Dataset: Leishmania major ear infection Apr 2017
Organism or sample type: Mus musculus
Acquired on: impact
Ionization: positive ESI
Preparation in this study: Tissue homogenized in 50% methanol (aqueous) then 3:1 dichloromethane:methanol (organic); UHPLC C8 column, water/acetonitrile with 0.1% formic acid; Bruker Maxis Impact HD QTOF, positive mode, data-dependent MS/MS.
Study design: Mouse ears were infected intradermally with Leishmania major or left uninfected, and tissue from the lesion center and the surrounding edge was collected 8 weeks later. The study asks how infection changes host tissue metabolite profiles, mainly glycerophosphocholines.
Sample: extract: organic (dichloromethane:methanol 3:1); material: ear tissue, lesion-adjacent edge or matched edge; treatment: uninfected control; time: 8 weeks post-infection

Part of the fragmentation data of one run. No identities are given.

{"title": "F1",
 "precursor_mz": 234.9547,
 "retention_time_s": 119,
 "m_z": [78.049,84.966,128.978,131.983,132.983,142.989,151.112,156.985,165.054,167.923,168.924,168.972,169.940,170.967,174.994,182.943,186.942,191.938,192.965,196.933,197.971,199.929,200.917,201.948,204.954,214.933,216.940,234.955],
 "int": [6,5,5,4,5,5,5,10,9,8,5,5,4,11,7,5,11,5,5,5,5,5,5,4,13,9,7,100]}

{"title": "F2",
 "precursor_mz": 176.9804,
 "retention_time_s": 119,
 "m_z": [81.019,84.966,97.014,97.967,102.979,104.002,106.969,106.996,120.029,120.989,128.965,130.948,134.951,135.003,137.983,138.993,140.963,142.988,144.013,146.966,152.957,155.980,156.980,157.978,158.973,168.030,170.969,174.982],
 "int": [22,100,80,20,34,20,21,40,35,30,23,20,40,29,34,23,48,19,27,31,98,26,29,19,70,20,30,25]}

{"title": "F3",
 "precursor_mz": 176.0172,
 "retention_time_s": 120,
 "m_z": [79.005,84.966,88.958,97.015,102.975,107.001,115.015,116.941,125.009,130.969,131.009,133.984,134.952,135.001,135.982,138.951,138.969,140.958,141.967,147.097,149.023,152.963,156.968,157.967,158.975,168.970,170.970,172.970],
 "int": [30,100,16,29,12,14,10,11,24,12,7,7,11,8,27,10,21,7,7,8,9,8,64,10,41,9,32,12]}

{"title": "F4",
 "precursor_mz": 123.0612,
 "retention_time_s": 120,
 "m_z": [79.004,80.057,84.967,97.002,99.001,102.976,104.001,105.074,107.065,108.022,108.050,115.009,115.023,117.002,123.060],
 "int": [12,100,12,36,11,15,24,13,16,6,14,12,12,14,62]}

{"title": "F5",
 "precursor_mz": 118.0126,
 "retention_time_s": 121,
 "m_z": [78.992,85.992,86.068,90.954,95.996,97.002,104.002,104.999,113.008],
 "int": [17,5,5,5,5,6,100,8,16]}

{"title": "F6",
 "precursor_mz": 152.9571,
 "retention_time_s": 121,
 "m_z": [79.001,80.034,86.012,88.954,89.000,93.075,95.014,97.014,99.007,116.939,125.010,134.949,135.948,144.983,152.957],
 "int": [31,7,8,9,12,12,14,46,6,24,7,68,7,9,100]}

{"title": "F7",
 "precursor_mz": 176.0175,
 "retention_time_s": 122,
 "m_z": [79.001,84.966,86.013,87.964,88.959,97.017,97.996,102.976,104.041,106.016,107.001,116.934,118.015,120.031,120.958,120.984,128.990,135.001,135.949,138.965,147.007,147.994,149.000,156.966,157.959,158.976,170.972,173.990],
 "int": [9,100,15,8,23,21,7,29,13,11,12,10,13,8,8,8,9,14,10,37,12,8,8,77,9,48,14,8]}

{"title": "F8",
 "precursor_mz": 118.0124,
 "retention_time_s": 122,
 "m_z": [78.991,79.003,85.993,90.950,94.998,97.001,102.062,104.002,105.997,113.007],
 "int": [8,5,14,10,5,31,7,100,8,6]}

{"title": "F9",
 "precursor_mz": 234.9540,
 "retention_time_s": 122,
 "m_z": [102.982,104.972,120.085,136.955,138.971,140.000,143.990,156.982,158.916,164.921,166.936,168.975,169.923,170.969,173.084,185.937,186.930,188.934,188.959,189.965,191.031,198.932,204.953,205.968,205.998,216.940,225.025,234.955],
 "int": [7,5,6,5,4,4,4,8,3,6,4,5,5,4,4,4,5,5,4,6,4,19,6,6,4,19,4,100]}

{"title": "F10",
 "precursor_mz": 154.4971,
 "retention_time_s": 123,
 "m_z": [81.080,88.999,90.953,96.055,97.013,99.007,104.005,105.003,106.971,106.997,111.024,117.924,117.938,119.027,124.055,124.981,128.009,128.994,133.985,134.121,134.934,136.000,136.946,138.963,141.056,142.991,146.991,152.959],
 "int": [10,3,4,5,19,5,17,10,7,4,5,5,4,6,5,23,4,7,57,7,4,4,5,7,4,100,4,7]}

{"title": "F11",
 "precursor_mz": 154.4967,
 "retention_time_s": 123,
 "m_z": [78.990,79.005,84.969,85.988,86.997,94.042,97.003,104.001,106.970,108.050,113.005,115.010,115.975,116.938,124.982,125.946,133.986,134.036,134.178,134.944,134.999,136.950,142.857,142.988,152.956],
 "int": [9,14,11,8,16,8,50,28,13,5,19,9,11,7,35,8,88,6,6,8,33,39,7,100,12]}

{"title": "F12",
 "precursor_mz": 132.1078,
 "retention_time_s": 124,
 "m_z": [84.967,86.103,97.008,102.977,104.004,105.008,105.973,110.982,113.007,115.018,115.974,116.933,117.009,120.987,124.948,124.982,126.026],
 "int": [100,13,3,30,7,5,4,3,3,2,9,2,3,3,4,13,4]}

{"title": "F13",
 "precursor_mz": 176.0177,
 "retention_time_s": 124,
 "m_z": [79.004,84.966,86.999,88.959,95.057,97.011,100.948,100.997,106.012,107.005,115.985,117.942,118.928,124.980,125.009,130.013,131.007,134.934,134.948,135.003,135.984,138.957,147.020,148.022,156.968,158.975,170.966,173.011],
 "int": [23,100,14,14,11,55,11,14,15,14,15,21,15,14,23,12,11,13,26,22,17,54,16,12,95,35,57,12]}

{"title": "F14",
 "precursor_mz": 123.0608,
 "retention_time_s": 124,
 "m_z": [79.007,79.049,80.056,80.988,85.995,88.027,94.998,96.049,97.013,103.987,104.006,108.003,115.011,123.060],
 "int": [6,11,100,6,12,10,7,21,12,9,10,8,5,37]}

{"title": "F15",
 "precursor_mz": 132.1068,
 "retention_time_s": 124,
 "m_z": [84.967,85.992,86.104,87.997,88.998,90.951,98.983,99.007,102.951,102.976,104.002,104.998,107.019,108.962,111.965,115.009,115.975,120.986,124.982],
 "int": [100,6,12,4,4,3,3,5,4,35,34,11,5,4,5,3,5,5,4]}

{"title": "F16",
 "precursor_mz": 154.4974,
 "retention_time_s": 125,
 "m_z": [77.008,88.956,89.072,92.952,94.993,97.004,98.003,100.956,103.993,106.969,108.960,112.082,113.007,117.011,122.006,124.979,127.018,133.020,133.985,134.942,135.946,142.967,142.991],
 "int": [6,5,4,3,7,5,3,7,11,9,7,5,7,4,6,8,6,5,50,5,5,6,100]}

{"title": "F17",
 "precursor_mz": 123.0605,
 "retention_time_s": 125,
 "m_z": [78.029,80.057,81.052,84.962,86.957,93.039,96.051,97.002,97.018,103.059,104.003,105.077,106.970,116.012,117.002,123.059],
 "int": [22,100,13,15,16,20,53,30,16,9,20,24,24,20,11,80]}

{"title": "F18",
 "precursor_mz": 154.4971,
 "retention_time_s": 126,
 "m_z": [80.056,87.010,90.952,99.009,104.003,113.989,115.975,118.002,124.978,127.023,133.984,134.953,134.985,135.933,142.989,143.996,152.955,152.995],
 "int": [5,8,6,8,21,6,15,8,33,3,100,15,10,4,86,10,24,6]}

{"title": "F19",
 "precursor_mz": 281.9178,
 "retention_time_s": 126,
 "m_z": [97.015,108.967,120.092,120.989,121.111,157.929,158.078,182.122,186.939,193.949,204.946,210.990,221.119,227.886,230.922,234.955,237.880,237.954,239.938,240.895,245.895,254.962,261.909,262.946,263.907,264.911,265.909,266.957],
 "int": [5,6,11,6,5,6,6,7,5,5,8,5,6,8,6,9,14,6,6,6,14,7,7,5,100,13,7,6]}

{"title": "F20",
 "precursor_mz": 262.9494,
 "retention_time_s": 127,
 "m_z": [79.058,84.051,84.967,89.946,90.983,102.978,105.954,116.971,134.949,146.997,149.009,159.958,178.002,188.978,198.891,198.929,198.970,199.931,216.945,230.870,233.072,234.954,235.951,244.937,245.896,252.992,259.945,262.948],
 "int": [9,11,23,9,6,7,10,7,10,7,8,10,9,7,7,9,9,8,7,7,7,100,7,29,22,11,8,22]}

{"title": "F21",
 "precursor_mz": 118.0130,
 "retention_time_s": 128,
 "m_z": [74.960,78.992,85.991,86.988,94.998,95.035,97.001,97.016,99.004,104.002],
 "int": [7,7,26,8,25,9,15,13,5,100]}

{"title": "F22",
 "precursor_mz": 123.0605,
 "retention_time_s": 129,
 "m_z": [79.061,80.057,94.997,95.056,96.054,97.036,102.963,104.001,104.028,116.936,117.962,121.044,123.060],
 "int": [17,47,32,31,58,23,17,24,24,25,15,17,100]}

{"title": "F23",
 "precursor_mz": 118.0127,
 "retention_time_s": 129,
 "m_z": [76.987,78.993,85.993,94.997,97.002,103.925,104.002,104.119,105.003,105.995,113.003,113.135,115.012],
 "int": [17,16,28,18,22,5,100,7,6,4,8,2,5]}

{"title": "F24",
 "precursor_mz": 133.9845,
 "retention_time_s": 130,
 "m_z": [79.003,86.997,91.049,92.954,94.997,95.017,96.987,97.013,97.990,99.001,104.001,106.971,107.001,108.005,110.075,111.968,113.969,115.026,115.971,116.937,117.082,124.976,125.980,133.985],
 "int": [31,7,7,7,9,9,7,16,9,9,45,18,9,10,9,9,8,13,9,18,11,32,6,100]}

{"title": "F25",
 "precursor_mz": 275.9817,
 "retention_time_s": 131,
 "m_z": [83.065,84.048,84.086,84.965,95.065,100.030,110.076,120.088,129.075,130.936,152.954,170.937,170.969,183.934,195.090,198.016,198.933,198.954,201.925,213.927,216.946,229.951,234.954,236.952,237.954,252.964,257.967,266.904],
 "int": [7,4,7,7,5,4,21,4,3,5,4,3,6,5,4,4,6,6,4,3,17,4,100,5,6,35,4,3]}

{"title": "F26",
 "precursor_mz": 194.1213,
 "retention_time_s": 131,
 "m_z": [79.061,83.026,95.057,100.995,102.976,104.001,104.960,107.055,108.058,118.043,118.989,120.971,128.995,134.082,135.019,135.051,136.055,137.018,152.045,153.993,157.113,158.976,165.018,171.966,172.960,184.970,190.962,194.122],
 "int": [4,5,6,3,3,4,4,81,4,4,6,5,4,3,7,100,13,3,4,4,4,3,4,3,4,2,3,32]}

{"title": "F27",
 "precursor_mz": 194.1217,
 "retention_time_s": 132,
 "m_z": [79.062,84.087,107.055,108.055,120.084,131.979,135.050,136.052,138.956,156.965,194.120],
 "int": [5,3,58,3,2,2,100,7,2,2,20]}

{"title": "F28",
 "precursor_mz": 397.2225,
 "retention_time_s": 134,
 "m_z": [82.070,83.069,84.052,84.088,86.103,88.047,91.063,95.067,98.102,102.062,103.060,110.075,116.074,120.089,129.107,130.070,130.092,136.081,138.098,140.079,141.071,175.117,202.081,203.092,278.121,336.889,354.892,378.912],
 "int": [5,7,32,100,41,9,5,7,4,10,7,43,5,9,23,4,5,10,3,5,5,3,5,4,3,4,4,4]}

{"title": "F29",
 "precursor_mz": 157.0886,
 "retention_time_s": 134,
 "m_z": [79.005,83.057,90.997,91.043,97.015,102.041,103.930,104.004,104.999,105.040,106.992,114.059,115.023,116.008,125.005,128.066,128.960,132.056,133.987,135.003,135.952,135.981,137.017,140.967,142.993,144.003,146.968,152.954],
 "int": [75,16,19,11,100,17,11,15,12,13,14,18,12,12,33,12,14,32,79,19,12,12,15,14,21,14,12,19]}

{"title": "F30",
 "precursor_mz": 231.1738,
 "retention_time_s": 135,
 "m_z": [84.054,84.087,84.968,85.091,86.104,87.051,87.105,88.044,88.998,89.052,91.064,110.076,112.095,116.079,124.979,128.004,129.109,130.102,138.132,142.023,150.060,163.949,168.979,179.031,185.125,192.071,200.153,229.026],
 "int": [15,100,8,22,89,9,13,10,8,8,11,8,16,8,11,8,34,11,8,8,9,9,8,8,8,9,8,9]}

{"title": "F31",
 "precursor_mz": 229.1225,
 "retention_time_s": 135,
 "m_z": [80.057,84.052,84.089,86.103,88.031,95.048,105.077,114.980,118.948,125.009,126.960,128.959,129.976,135.930,136.961,149.088,153.965,163.943,174.023,176.987,182.938,185.022,187.044,192.994,194.998,211.093,214.202,216.069],
 "int": [11,100,50,56,14,10,10,10,26,17,10,22,12,10,10,10,13,32,10,18,11,12,10,10,15,12,12,11]}

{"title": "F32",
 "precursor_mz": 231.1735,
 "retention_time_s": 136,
 "m_z": [84.061,84.088,84.968,86.105,94.068,95.053,101.118,106.053,107.962,110.076,110.980,118.041,121.988,128.077,129.104,134.001,139.990,143.017,146.095,149.966,163.955,168.138,170.960,185.079,194.912,203.054,214.192,222.119],
 "int": [10,100,18,44,9,17,11,14,10,16,10,9,11,10,9,8,16,9,13,10,13,8,10,9,8,12,9,9]}

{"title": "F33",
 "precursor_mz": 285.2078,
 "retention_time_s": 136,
 "m_z": [84.050,84.088,84.964,86.103,91.060,93.051,94.055,103.060,110.077,116.075,120.087,121.051,129.108,130.069,130.091,131.055,147.119,176.068,185.171,186.059,192.967,211.989,227.158,234.973,244.171,263.908,264.024,276.076],
 "int": [13,100,12,100,12,9,13,15,75,12,10,13,21,18,39,9,19,12,11,10,9,9,14,13,15,13,10,12]}

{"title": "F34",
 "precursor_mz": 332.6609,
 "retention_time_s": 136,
 "m_z": [83.069,84.050,84.088,86.105,91.062,93.053,103.061,104.062,107.058,110.078,111.084,112.093,118.070,120.087,121.088,125.074,130.094,135.073,136.056,136.080,155.085,156.084,173.131,174.101,215.136,235.126,237.128,253.142],
 "int": [12,18,40,44,38,15,27,15,12,100,11,12,17,54,12,13,12,12,14,27,18,32,13,20,16,13,19,13]}

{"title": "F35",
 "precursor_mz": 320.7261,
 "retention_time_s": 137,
 "m_z": [82.073,83.067,84.087,85.092,86.103,103.062,110.074,111.060,112.085,120.088,129.062,129.109,136.080,143.119,175.125,177.115,180.051,185.937,189.102,197.101,204.136,209.049,223.159,244.171,255.107,263.145,284.174,309.285],
 "int": [9,12,35,14,100,12,27,9,14,23,8,31,13,19,12,10,11,8,9,10,9,9,9,31,8,12,12,11]}

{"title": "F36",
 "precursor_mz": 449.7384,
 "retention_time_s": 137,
 "m_z": [84.051,84.089,86.103,88.047,98.066,102.061,103.058,110.077,111.101,112.089,115.092,118.090,120.086,121.091,129.107,130.072,130.105,136.081,138.072,139.054,143.121,144.079,171.115,173.138,183.116,189.098,236.047,244.158],
 "int": [19,66,31,5,6,7,8,21,6,6,6,7,100,6,20,11,6,12,5,5,8,6,6,7,6,5,5,5]}

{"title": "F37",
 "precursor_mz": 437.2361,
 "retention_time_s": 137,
 "m_z": [84.052,84.088,86.105,98.033,102.057,103.060,104.059,110.077,115.062,119.046,120.086,122.074,127.090,129.108,130.071,130.090,136.081,147.049,151.090,157.106,197.065,201.127,212.045,213.134,236.031,281.065,326.063,437.237],
 "int": [7,22,18,3,3,3,4,14,3,3,17,3,3,8,3,4,4,5,3,4,5,4,2,3,3,3,3,100]}

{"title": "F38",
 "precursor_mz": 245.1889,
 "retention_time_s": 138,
 "m_z": [84.087,84.967,85.016,85.036,86.102,91.059,94.063,95.060,97.072,105.078,108.068,119.078,125.005,133.094,140.110,143.979,145.022,168.059,173.048,175.042,179.122,185.031,187.004,202.134,205.964,227.071,243.111,245.187],
 "int": [22,12,9,66,100,12,12,12,8,14,8,8,9,8,8,8,8,9,9,10,8,9,8,10,9,12,8,8]}

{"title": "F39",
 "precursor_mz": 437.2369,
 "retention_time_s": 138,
 "m_z": [84.052,84.088,84.965,86.104,91.059,96.995,99.061,101.080,104.060,110.078,115.092,116.077,120.087,121.085,125.008,125.076,127.092,129.107,159.099,160.009,167.099,169.084,185.096,201.128,228.071,242.160,243.101,437.237],
 "int": [11,25,4,34,5,3,4,5,3,22,5,3,38,3,5,3,7,12,7,3,3,4,3,4,4,4,3,100]}

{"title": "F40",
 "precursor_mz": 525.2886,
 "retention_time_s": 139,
 "m_z": [83.071,84.053,84.088,86.102,88.031,91.058,102.060,103.062,110.078,111.054,113.074,116.077,120.086,127.050,129.108,131.089,136.080,139.058,153.109,173.130,185.096,228.067,228.103,254.124,255.153,272.123,306.905,525.289],
 "int": [3,7,20,32,2,4,5,2,13,3,2,2,12,2,10,2,6,2,3,3,3,2,2,3,3,2,2,100]}

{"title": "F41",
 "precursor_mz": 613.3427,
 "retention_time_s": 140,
 "m_z": [84.052,84.088,86.070,86.103,89.067,96.087,97.012,110.077,112.093,114.105,120.086,124.043,125.006,129.106,133.082,136.080,141.103,159.061,167.086,169.104,185.064,213.089,248.078,422.043,435.191,481.173,490.267,613.341],
 "int": [5,21,2,27,3,3,2,11,4,3,5,4,4,10,2,3,3,3,4,3,3,4,3,3,2,2,2,100]}

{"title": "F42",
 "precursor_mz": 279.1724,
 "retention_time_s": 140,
 "m_z": [81.075,84.053,84.089,85.050,86.103,88.030,95.025,103.062,105.077,115.058,120.087,121.087,122.101,139.057,146.985,169.937,180.997,183.916,185.934,201.925,203.945,204.067,212.066,234.951,246.991,247.126,254.967,268.047],
 "int": [13,14,9,8,22,11,6,28,6,11,100,19,9,8,6,15,6,6,7,6,9,7,6,8,6,6,8,10]}

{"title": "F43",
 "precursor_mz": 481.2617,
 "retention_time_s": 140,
 "m_z": [79.060,83.066,84.052,84.088,86.104,87.105,88.047,97.068,107.051,110.077,112.093,116.075,120.086,122.100,129.108,141.114,148.116,162.072,184.084,189.056,209.081,253.112,262.139,279.145,379.999,438.277,479.246,481.264],
 "int": [13,7,24,32,33,10,10,7,8,27,8,8,31,11,14,6,11,7,7,7,8,7,9,7,7,7,8,100]}

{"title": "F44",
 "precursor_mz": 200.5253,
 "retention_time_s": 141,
 "m_z": [78.055,81.079,83.092,84.087,85.059,103.069,109.079,123.042,123.085,123.125,128.150,128.956,129.966,130.095,133.022,134.080,140.150,151.111,153.096,158.973,159.076,171.130,174.991,175.986,176.986,190.930,193.119,194.997],
 "int": [16,25,31,19,17,15,23,14,22,19,19,17,14,17,15,28,22,21,44,37,15,49,29,21,100,16,15,70]}

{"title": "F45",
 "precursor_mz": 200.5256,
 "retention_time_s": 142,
 "m_z": [79.062,81.078,82.075,83.095,95.058,95.093,96.948,97.030,101.120,105.081,108.063,123.121,126.052,129.076,134.079,140.148,145.022,153.097,158.979,161.971,171.132,174.077,174.988,176.987,184.004,188.084,191.104,194.995],
 "int": [30,41,19,23,26,25,20,16,15,15,22,30,17,15,28,39,17,26,15,17,44,19,20,54,16,15,19,100]}

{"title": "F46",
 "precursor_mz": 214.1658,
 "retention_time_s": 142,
 "m_z": [77.008,83.060,84.087,84.966,86.106,93.076,95.096,96.996,105.035,107.090,119.064,129.053,137.047,142.990,143.991,147.047,148.959,152.019,152.061,157.022,162.011,168.018,173.976,174.988,177.096,179.010,180.109,188.092],
 "int": [11,10,15,100,11,10,27,13,13,16,15,17,11,17,21,15,13,19,11,14,12,12,11,18,14,19,11,11]}

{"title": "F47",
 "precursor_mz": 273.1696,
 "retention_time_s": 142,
 "m_z": [81.077,87.055,105.074,107.088,115.057,135.084,142.073,153.083,157.023,168.089,168.143,169.129,176.941,183.109,190.966,192.146,202.973,216.946,222.049,224.139,225.099,234.955,252.961,254.248,260.909,269.129,271.139,273.171],
 "int": [15,8,12,8,6,8,8,8,6,7,14,11,7,6,11,6,7,6,12,8,7,14,10,9,7,6,8,100]}

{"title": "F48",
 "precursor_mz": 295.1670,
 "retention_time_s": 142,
 "m_z": [81.078,83.055,83.086,91.062,93.052,120.088,121.046,125.065,130.982,131.066,133.994,139.056,139.080,140.055,147.042,155.003,162.117,175.032,177.030,183.999,195.035,196.982,197.981,198.004,207.907,233.139,255.081,295.166],
 "int": [15,12,5,16,24,13,73,5,5,7,6,100,8,5,5,6,6,5,5,5,6,6,5,5,5,6,6,25]}

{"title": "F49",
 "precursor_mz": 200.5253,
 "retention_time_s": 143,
 "m_z": [79.062,81.080,82.025,96.060,97.014,97.056,98.982,107.954,115.014,116.004,127.081,128.968,130.091,134.077,135.000,147.040,158.975,168.096,168.950,168.993,171.131,174.993,175.993,176.953,176.985,177.992,193.123,194.997],
 "int": [19,11,12,13,23,11,17,12,13,13,12,17,15,20,16,13,22,12,12,41,19,23,12,16,100,13,24,18]}

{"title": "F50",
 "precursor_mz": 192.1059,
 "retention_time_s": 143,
 "m_z": [83.099,84.965,86.998,91.047,91.063,92.059,96.026,96.940,106.061,107.080,108.088,109.090,121.100,122.067,132.044,134.066,135.052,146.067,146.103,149.088,150.096,155.043,157.024,169.063,176.030,180.055,184.026,192.107],
 "int": [7,6,6,7,15,9,6,6,7,9,16,8,7,7,6,27,14,10,6,14,24,6,6,6,7,6,6,100]}

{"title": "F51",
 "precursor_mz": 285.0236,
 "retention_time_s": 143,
 "m_z": [79.063,80.055,92.056,93.060,93.076,95.054,108.050,109.056,110.067,116.012,120.066,130.020,131.027,133.068,139.056,155.071,155.957,156.015,157.019,157.104,180.069,215.131,229.128,230.942,235.001,237.000,270.918,285.027],
 "int": [3,3,100,3,3,3,69,5,26,2,4,7,3,3,4,2,3,21,3,2,2,3,3,4,2,7,3,4]}
